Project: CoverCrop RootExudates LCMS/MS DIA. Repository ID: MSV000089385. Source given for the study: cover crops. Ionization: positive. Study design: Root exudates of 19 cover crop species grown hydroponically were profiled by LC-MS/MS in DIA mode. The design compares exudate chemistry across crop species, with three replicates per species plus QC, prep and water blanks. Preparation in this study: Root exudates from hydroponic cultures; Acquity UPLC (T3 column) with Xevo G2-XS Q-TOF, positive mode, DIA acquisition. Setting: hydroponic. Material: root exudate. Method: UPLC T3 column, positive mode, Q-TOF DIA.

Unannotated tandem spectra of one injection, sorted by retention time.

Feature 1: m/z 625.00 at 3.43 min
#MZ abundance
87.0442 5
192.1390 9
220.1333 11
255.0842 17
279.0944 5
349.1837 100
350.1877 15
495.2412 11
539.2670 11
553.2461 7

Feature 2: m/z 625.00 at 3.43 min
#MZ abundance
192.1392 21
220.1333 26
243.0882 13
255.0840 31
349.1834 100
350.1866 14
377.1452 12
495.2407 25
539.2656 27
553.2465 19

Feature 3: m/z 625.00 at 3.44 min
#MZ abundance
91.0543 37
191.0813 37
192.1387 62
220.1338 76
255.0839 69
347.1223 38
349.1836 100
495.2414 59
539.2663 74
553.2468 54

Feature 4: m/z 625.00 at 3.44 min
#MZ abundance
91.0544 49
121.0651 53
191.0819 59
192.1392 83
220.1340 100
255.0839 57
347.1222 65
495.2409 70
539.2665 97
553.2465 69

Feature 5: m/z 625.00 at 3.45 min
#MZ abundance
91.0546 41
121.0654 57
191.0818 61
192.1386 98
220.1338 100
255.0847 41
347.1219 79
495.2419 49
539.2664 78
553.2473 55

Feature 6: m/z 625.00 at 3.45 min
#MZ abundance
91.0543 31
121.0655 38
121.0894 32
136.0761 36
191.0817 43
192.1391 100
220.1336 98
347.1216 54
539.2664 60
553.2467 42

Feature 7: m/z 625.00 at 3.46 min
#MZ abundance
91.0545 28
121.0884 32
136.0757 37
192.1390 100
206.1540 34
220.1337 95
347.1211 33
394.2311 27
539.2674 57
553.2460 41

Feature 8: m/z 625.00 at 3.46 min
#MZ abundance
91.0545 27
121.0890 37
136.0759 38
192.1391 100
206.1543 47
220.1338 96
255.0839 28
394.2314 35
539.2670 70
553.2474 45

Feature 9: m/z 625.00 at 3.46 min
#MZ abundance
91.0546 34
121.0889 54
136.0764 36
192.1390 90
206.1539 72
220.1340 90
255.0844 36
394.2313 56
539.2668 100
553.2457 66

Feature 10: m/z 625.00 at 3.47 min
#MZ abundance
121.0890 65
192.1384 44
206.1542 61
220.1334 46
255.0841 30
287.1111 36
394.2308 59
433.2043 34
539.2669 100
553.2458 63

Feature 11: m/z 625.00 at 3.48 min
#MZ abundance
84.9604 29
121.0894 74
206.1543 28
222.1495 31
287.1109 60
315.0954 27
394.2312 64
433.2050 41
539.2672 100
553.2468 57

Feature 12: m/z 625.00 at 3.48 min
#MZ abundance
107.0592 45
121.0886 78
222.1494 31
255.0839 26
287.1106 70
315.0959 34
394.2314 64
433.2038 44
539.2670 100
553.2460 54

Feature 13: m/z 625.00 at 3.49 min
#MZ abundance
107.0580 59
121.0885 73
189.1384 26
222.1489 27
287.1102 83
315.0951 42
394.2308 87
433.2037 51
539.2666 100
553.2463 55

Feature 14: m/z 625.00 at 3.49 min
#MZ abundance
107.0559 45
121.0887 55
189.1385 24
255.0839 23
287.1105 91
315.0952 47
394.2313 100
433.2039 49
539.2665 84
553.2458 47

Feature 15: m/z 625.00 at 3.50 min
#MZ abundance
91.0545 19
121.0889 35
287.1106 81
315.0960 36
394.2315 100
395.2338 20
433.2039 42
539.2672 78
540.2709 18
553.2462 43

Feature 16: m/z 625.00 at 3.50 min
#MZ abundance
84.9602 21
107.0516 22
121.0894 30
206.1539 23
287.1108 100
315.0953 35
394.2313 98
433.2048 52
539.2673 88
553.2463 46

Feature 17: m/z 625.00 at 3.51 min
#MZ abundance
84.9604 20
91.0548 21
121.0888 25
206.1553 20
287.1112 100
315.0955 20
394.2311 81
433.2047 52
539.2663 84
553.2468 44

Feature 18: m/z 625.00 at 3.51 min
#MZ abundance
84.9602 21
91.0543 21
121.0889 22
201.0469 19
287.1103 100
394.2313 67
433.2032 49
539.2668 87
540.2692 20
553.2461 45

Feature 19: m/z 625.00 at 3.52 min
#MZ abundance
84.9598 19
91.0548 21
201.0473 16
229.0694 18
287.1105 100
394.2310 58
433.2038 40
539.2675 87
540.2704 17
553.2459 41

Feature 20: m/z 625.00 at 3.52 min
#MZ abundance
84.9598 17
91.0542 16
229.0692 20
279.0943 16
287.1106 100
394.2309 48
433.2043 33
539.2671 71
540.2699 16
553.2465 36

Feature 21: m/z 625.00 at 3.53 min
#MZ abundance
84.9602 14
91.0544 13
112.1126 13
229.0688 18
287.1105 100
288.1142 13
394.2310 39
433.2044 33
539.2670 59
553.2455 30

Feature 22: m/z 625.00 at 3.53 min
#MZ abundance
84.9596 12
112.1126 12
229.0702 18
287.1105 100
288.1147 13
289.1628 12
394.2313 35
433.2039 35
539.2665 50
553.2458 25

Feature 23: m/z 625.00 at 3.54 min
#MZ abundance
112.1123 12
113.0236 12
229.0704 17
287.1105 100
288.1145 12
289.1619 16
394.2312 34
433.2048 40
539.2671 44
553.2461 20

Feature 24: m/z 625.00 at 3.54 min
#MZ abundance
113.0240 13
229.0701 18
287.1108 100
288.1141 12
289.1623 15
394.2314 44
433.2047 41
506.3323 11
539.2671 45
553.2466 20

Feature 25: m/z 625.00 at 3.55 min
#MZ abundance
113.0236 13
229.0692 21
287.1108 100
289.1617 16
394.2310 72
407.1881 14
433.2042 43
506.3310 14
539.2675 52
553.2468 22

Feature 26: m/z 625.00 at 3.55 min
#MZ abundance
229.0707 26
287.1111 91
394.2313 100
395.0957 16
395.2348 19
407.1895 19
433.2040 29
506.3319 16
539.2670 51
553.2471 23

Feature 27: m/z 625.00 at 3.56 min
#MZ abundance
229.0695 23
287.1103 69
394.2309 100
395.0947 21
395.2347 18
407.1883 23
433.2041 16
506.3300 18
539.2664 47
553.2462 22

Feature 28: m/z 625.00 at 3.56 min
#MZ abundance
229.0704 30
287.1105 72
393.2084 33
394.2304 100
395.0947 26
407.1886 37
506.3316 23
539.2666 56
553.2458 27
583.2917 19

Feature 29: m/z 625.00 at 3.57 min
#MZ abundance
229.0690 30
287.1109 62
393.2094 82
394.2292 100
395.0962 25
405.1731 26
407.1877 55
506.3315 34
539.2665 61
553.2465 30

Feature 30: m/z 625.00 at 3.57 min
#MZ abundance
229.0690 18
287.1102 31
393.2090 100
394.2267 62
405.1729 22
407.1884 48
506.3304 24
539.2668 41
553.2457 19
583.2895 16

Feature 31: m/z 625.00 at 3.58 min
#MZ abundance
180.0821 13
229.0699 12
287.1106 16
393.2093 100
394.2241 41
405.1734 15
407.1884 31
506.3305 18
539.2668 23
583.2908 10

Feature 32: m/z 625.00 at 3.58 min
#MZ abundance
180.0811 14
229.0701 8
287.1106 10
393.2087 100
394.2224 35
405.1722 11
407.1877 21
506.3304 14
539.2659 14
583.2910 7

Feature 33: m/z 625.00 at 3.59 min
#MZ abundance
180.0813 13
229.0691 6
287.1102 7
393.2092 100
394.2230 36
395.2265 6
405.1728 9
407.1881 14
506.3301 13
539.2664 9

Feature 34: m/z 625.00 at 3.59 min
#MZ abundance
180.0812 12
287.1105 5
393.2091 100
394.2227 36
395.2253 6
405.1724 7
407.1885 11
409.1831 5
506.3310 15
539.2668 7

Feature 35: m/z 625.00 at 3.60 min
#MZ abundance
84.9598 7
89.0597 6
180.0811 9
287.1106 5
393.2103 100
394.2234 32
395.2264 5
405.1737 7
407.1894 9
506.3321 12

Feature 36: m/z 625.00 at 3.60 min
#MZ abundance
180.0808 6
393.2090 100
393.4098 4
394.2201 28
395.2222 4
405.1726 9
407.1880 8
409.1829 5
506.3306 10
539.2668 5

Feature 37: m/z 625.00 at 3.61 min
#MZ abundance
287.1110 4
393.2094 100
393.4101 4
394.2179 24
395.2194 4
405.1732 11
407.1880 8
409.1834 5
506.3308 8
539.2670 4

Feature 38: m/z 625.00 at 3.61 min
#MZ abundance
133.0867 4
393.2097 100
393.4105 4
394.2172 22
405.1731 12
407.1888 8
409.1829 5
506.3312 8
539.2673 3
583.2911 4

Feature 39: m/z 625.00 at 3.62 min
#MZ abundance
133.0863 4
393.2091 100
393.4099 4
394.2160 21
395.2178 3
405.1729 10
407.1883 8
409.1820 5
506.3305 10
583.2914 3

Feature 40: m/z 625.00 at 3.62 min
#MZ abundance
133.0865 4
393.2093 100
393.4102 4
394.2172 22
395.2196 3
405.1729 8
407.1882 7
409.1828 5
506.3308 10
583.2916 4

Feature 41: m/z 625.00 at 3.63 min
#MZ abundance
133.0863 4
393.2094 100
393.4100 4
394.2183 26
395.2214 4
407.1884 10
409.1830 5
421.1682 5
506.3304 4
583.2916 3

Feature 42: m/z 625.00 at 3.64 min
#MZ abundance
89.0599 3
133.0862 5
349.1836 2
393.2097 100
394.2170 19
395.2168 3
407.1888 11
409.1832 6
421.1688 4
583.2919 3

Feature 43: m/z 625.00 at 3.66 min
#MZ abundance
91.0543 6
149.0236 6
303.1414 6
331.1361 9
393.2092 100
394.2134 17
407.1877 7
506.3305 10
583.2920 20
597.2716 11

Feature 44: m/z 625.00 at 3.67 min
#MZ abundance
91.0544 19
166.0539 22
289.1616 17
303.1416 19
331.1359 29
393.2090 100
394.2140 20
506.3314 31
583.2922 57
597.2719 34

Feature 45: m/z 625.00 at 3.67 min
#MZ abundance
91.0544 34
149.0237 32
166.0544 38
303.1419 42
331.1365 56
393.2080 62
409.1110 33
506.3308 56
583.2919 100
597.2725 59

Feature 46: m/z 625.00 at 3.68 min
#MZ abundance
91.0546 31
149.0238 38
166.0540 33
289.1622 33
303.1412 36
331.1359 48
409.1112 29
506.3300 57
583.2929 100
597.2714 57

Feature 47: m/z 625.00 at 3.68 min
#MZ abundance
84.9601 30
91.0543 29
149.0234 48
279.0945 30
289.1615 43
303.1413 35
331.1361 48
506.3302 80
583.2916 100
597.2720 59

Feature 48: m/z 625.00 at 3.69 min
#MZ abundance
84.9601 25
91.0547 23
149.0234 48
289.1626 52
331.1371 36
477.2306 24
493.2993 26
506.3308 100
583.2924 82
597.2717 46

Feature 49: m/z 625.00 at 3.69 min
#MZ abundance
149.0235 36
289.1621 41
303.1414 18
331.1358 23
477.2304 21
493.2985 18
506.3311 100
507.3335 25
583.2926 56
597.2715 30

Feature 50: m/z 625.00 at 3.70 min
#MZ abundance
149.0237 32
277.0691 16
289.1629 33
303.1418 19
331.1362 22
477.2307 28
506.3315 100
507.3334 25
583.2936 55
597.2721 28

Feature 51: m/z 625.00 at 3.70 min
#MZ abundance
91.0548 23
149.0236 31
289.1622 35
303.1415 32
331.1369 30
409.1112 28
477.2305 46
506.3305 100
583.2927 71
597.2722 36

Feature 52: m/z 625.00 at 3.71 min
#MZ abundance
91.0546 33
149.0238 29
289.1628 31
303.1420 47
331.1368 41
409.1108 55
477.2313 66
506.3304 100
583.2929 88
597.2731 53

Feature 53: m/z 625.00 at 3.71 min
#MZ abundance
91.0543 41
201.0472 28
279.0952 30
303.1414 46
331.1362 43
409.1107 83
477.2307 78
506.3305 74
583.2932 100
597.2728 50

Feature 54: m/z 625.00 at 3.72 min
#MZ abundance
91.0548 42
112.1126 29
279.0943 27
303.1419 41
331.1369 40
409.1103 80
477.2303 84
506.3295 52
583.2925 100
597.2726 50

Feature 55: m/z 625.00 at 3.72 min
#MZ abundance
91.0542 35
279.0958 30
303.1411 29
331.1374 43
347.1680 29
409.1107 56
477.2308 89
506.3290 59
583.2927 100
597.2732 52

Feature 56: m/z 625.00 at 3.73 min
#MZ abundance
91.0545 31
112.1123 31
331.1361 41
347.1669 32
409.1100 35
439.1584 30
477.2310 90
506.3305 100
583.2922 98
597.2728 51

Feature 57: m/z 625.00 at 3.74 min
#MZ abundance
84.9603 21
112.1124 20
331.1365 32
347.1670 26
439.1571 31
477.2302 69
506.3308 100
507.3337 23
583.2926 70
597.2728 37

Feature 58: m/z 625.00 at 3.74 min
#MZ abundance
84.9603 23
112.1123 23
331.1364 28
347.1671 30
439.1573 28
477.2303 81
506.3304 100
507.3331 23
583.2932 74
597.2725 36

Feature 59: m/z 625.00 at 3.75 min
#MZ abundance
84.9600 21
112.1125 25
331.1365 27
347.1683 40
439.1586 22
477.2312 100
478.2360 21
506.3310 68
583.2932 72
597.2719 34

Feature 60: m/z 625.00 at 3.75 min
#MZ abundance
84.9599 19
112.1122 21
201.0478 19
331.1364 20
347.1672 32
477.2314 100
478.2353 21
506.3303 31
583.2939 57
597.2724 27

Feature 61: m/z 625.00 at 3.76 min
#MZ abundance
84.9596 15
112.1128 20
319.1726 20
331.1368 16
347.1675 25
477.2304 100
478.2339 19
491.2098 16
583.2932 48
597.2737 24

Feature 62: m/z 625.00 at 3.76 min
#MZ abundance
112.1124 20
201.0468 17
279.0949 17
319.1723 23
347.1677 23
477.2303 100
478.2342 20
491.2104 16
583.2930 46
597.2733 21

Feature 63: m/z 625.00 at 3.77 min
#MZ abundance
84.9599 21
112.1126 25
201.0477 19
279.0943 23
319.1720 30
331.1366 20
347.1681 34
477.2305 100
583.2929 53
597.2744 26

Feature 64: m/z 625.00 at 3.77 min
#MZ abundance
84.9598 37
112.1123 35
201.0475 37
279.0948 38
319.1721 36
333.1882 39
347.1678 60
477.2300 100
583.2918 77
597.2725 43

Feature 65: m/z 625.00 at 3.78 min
#MZ abundance
84.9599 49
91.0546 43
201.0470 45
279.0954 45
333.1869 62
347.1676 86
451.2146 65
477.2314 80
583.2927 100
597.2725 56

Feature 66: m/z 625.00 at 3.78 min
#MZ abundance
84.9601 54
112.1122 44
201.0475 48
279.0937 49
333.1884 61
347.1670 83
437.2341 100
451.2140 88
583.2922 93
597.2729 52

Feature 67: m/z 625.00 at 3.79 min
#MZ abundance
84.9602 22
279.0952 19
333.1883 26
347.1682 36
437.2353 100
451.2148 49
465.1938 18
493.2993 21
583.2916 34
597.2723 21

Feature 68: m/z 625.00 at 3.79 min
#MZ abundance
84.9602 10
201.0472 10
279.0939 11
333.1883 13
347.1679 19
437.2358 100
438.2398 20
451.2154 34
493.2987 12
583.2940 15

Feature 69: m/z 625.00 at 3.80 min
#MZ abundance
84.9601 5
279.0941 5
333.1884 9
347.1678 12
437.2358 100
438.2398 20
451.2151 20
453.2107 6
493.3000 6
583.2932 8

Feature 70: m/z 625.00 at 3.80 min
#MZ abundance
133.0872 5
279.0943 3
333.1884 9
347.1675 9
437.2361 100
438.2393 19
439.2410 3
451.2153 14
453.2097 5
583.2930 4

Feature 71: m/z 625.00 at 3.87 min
#MZ abundance
137.0837 12
149.0230 5
192.1023 6
204.1020 5
222.1491 10
437.2355 100
438.2392 18
451.2151 8
453.2102 5
563.1370 6

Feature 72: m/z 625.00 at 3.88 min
#MZ abundance
137.0843 16
149.0239 18
166.1234 15
192.1018 29
204.1017 16
222.1488 17
347.1677 16
437.2356 100
438.2386 18
563.1359 14

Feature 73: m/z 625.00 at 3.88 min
#MZ abundance
84.9599 25
91.0546 26
149.0238 43
150.0915 37
166.1230 35
192.1022 100
204.1020 29
347.1683 31
437.2360 74
507.3153 31

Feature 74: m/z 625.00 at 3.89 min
#MZ abundance
108.0815 20
134.0603 22
149.0239 37
149.0844 19
150.0915 37
166.1229 24
192.1024 100
437.2356 18
507.3148 23
521.2562 21

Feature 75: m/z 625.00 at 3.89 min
#MZ abundance
108.0808 17
134.0606 20
149.0241 36
149.0849 19
150.0918 37
166.1228 16
192.1025 100
392.1718 15
507.3148 19
521.2577 26

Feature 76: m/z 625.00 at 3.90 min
#MZ abundance
108.0807 17
134.0604 18
149.0235 33
149.0841 19
150.0913 34
192.1021 100
193.1053 15
392.1696 13
507.3134 21
521.2560 30

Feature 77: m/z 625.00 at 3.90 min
#MZ abundance
108.0807 16
134.0607 19
149.0238 32
149.0841 19
150.0915 36
192.1023 100
193.1055 13
392.1713 14
507.3149 29
521.2568 33

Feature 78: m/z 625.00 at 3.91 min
#MZ abundance
108.0807 18
134.0602 17
149.0239 23
149.0840 18
150.0913 35
192.1022 100
193.1051 14
392.1704 13
507.3148 37
521.2569 32

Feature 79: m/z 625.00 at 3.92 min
#MZ abundance
108.0811 17
134.0602 17
149.0236 16
149.0846 20
150.0914 36
192.1021 100
193.1059 13
204.1018 17
507.3156 41
521.2570 31

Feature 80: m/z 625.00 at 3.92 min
#MZ abundance
106.0654 15
108.0807 18
134.0603 17
149.0236 14
149.0840 18
150.0912 34
192.1024 100
204.1022 24
507.3152 39
521.2563 32

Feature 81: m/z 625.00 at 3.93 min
#MZ abundance
106.0655 16
108.0808 17
134.0604 16
149.0842 17
150.0914 34
192.1024 100
204.1020 28
395.2159 19
507.3156 38
521.2570 39

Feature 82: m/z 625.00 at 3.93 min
#MZ abundance
108.0810 19
149.0236 21
149.0846 20
150.0915 36
192.1026 100
204.1025 33
395.2156 36
507.3148 45
521.2573 60
619.4152 27

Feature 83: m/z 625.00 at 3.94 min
#MZ abundance
149.0240 35
150.0917 32
162.1279 23
192.1024 86
204.1020 29
347.1675 22
395.2156 57
507.3156 65
521.2573 100
619.4152 49

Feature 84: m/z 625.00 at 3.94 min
#MZ abundance
91.0547 19
149.0237 36
162.1276 23
192.1024 37
347.1681 26
395.2153 40
507.3154 56
521.2572 100
522.2610 22
619.4149 45

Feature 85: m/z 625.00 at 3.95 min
#MZ abundance
91.0546 18
149.0237 28
162.1285 24
192.1019 16
347.1676 24
395.2157 26
507.3151 53
521.2570 100
522.2604 21
619.4153 32

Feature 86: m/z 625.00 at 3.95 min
#MZ abundance
91.0549 16
149.0239 22
162.1284 22
333.1887 16
347.1684 26
395.2156 18
507.3156 60
521.2571 100
522.2620 23
619.4144 24

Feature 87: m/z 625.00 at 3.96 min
#MZ abundance
91.0545 17
149.0239 18
162.1283 22
333.1883 26
347.1681 27
507.3155 79
508.3184 20
521.2568 100
522.2608 22
619.4147 27

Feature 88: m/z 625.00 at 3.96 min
#MZ abundance
91.0543 18
162.1281 21
333.1882 37
347.1681 31
395.2165 16
507.3156 100
508.3183 25
517.1899 17
521.2567 73
619.4153 30

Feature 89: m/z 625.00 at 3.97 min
#MZ abundance
91.0544 18
333.1885 38
347.1677 32
391.1935 14
395.2146 17
507.3145 100
508.3180 25
517.1891 16
521.2560 36
619.4144 26

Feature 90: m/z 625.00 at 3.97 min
#MZ abundance
91.0547 17
333.1884 40
347.1679 38
391.1935 17
395.2150 21
507.3149 100
508.3181 25
517.1908 12
521.2562 16
619.4152 22

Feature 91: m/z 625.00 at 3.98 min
#MZ abundance
91.0545 18
333.1884 44
347.1674 48
391.1935 20
395.2148 25
405.1738 14
481.2593 14
507.3154 100
508.3183 24
619.4144 19

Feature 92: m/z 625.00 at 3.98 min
#MZ abundance
91.0546 18
333.1884 62
347.1675 60
391.1935 30
395.2150 28
481.2605 49
495.2396 19
507.3152 100
508.3181 24
619.4142 21

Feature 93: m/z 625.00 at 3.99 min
#MZ abundance
333.1889 67
347.1678 49
391.1935 27
395.2151 21
481.2617 100
482.2659 21
495.2413 28
507.3152 70
508.3185 17
619.4161 16

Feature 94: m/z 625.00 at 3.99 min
#MZ abundance
333.1891 40
347.1683 20
391.1943 12
395.2151 9
481.2625 100
482.2661 20
495.2412 16
507.3158 36
508.3193 8
619.4155 8

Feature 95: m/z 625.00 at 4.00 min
#MZ abundance
333.1886 23
347.1684 9
391.1944 7
481.2624 100
482.2658 20
495.2409 10
497.2360 6
507.3155 26
508.3188 6
619.4156 6

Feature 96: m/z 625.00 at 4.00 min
#MZ abundance
133.0867 5
333.1887 11
347.1677 5
481.2619 100
482.2658 21
495.2410 8
497.2357 6
507.3154 23
508.3186 6
619.4150 5

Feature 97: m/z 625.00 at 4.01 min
#MZ abundance
133.0863 5
333.1886 6
347.1677 4
481.2622 100
482.2657 20
495.2414 6
497.2358 6
507.3155 21
508.3185 5
619.4147 5

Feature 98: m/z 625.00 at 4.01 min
#MZ abundance
133.0862 5
347.1676 4
481.2620 100
482.2653 21
483.2681 4
495.2410 6
497.2353 6
507.3150 16
508.3180 4
619.4146 4

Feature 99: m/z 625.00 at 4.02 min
#MZ abundance
133.0862 5
347.1677 4
481.2620 100
481.4839 4
482.2654 21
483.2675 4
495.2408 5
497.2362 7
507.3152 13
619.4146 5

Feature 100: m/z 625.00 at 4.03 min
#MZ abundance
133.0862 5
347.1676 4
391.1929 4
481.2619 100
481.4838 4
482.2654 21
495.2417 5
497.2355 6
507.3151 12
619.4147 5
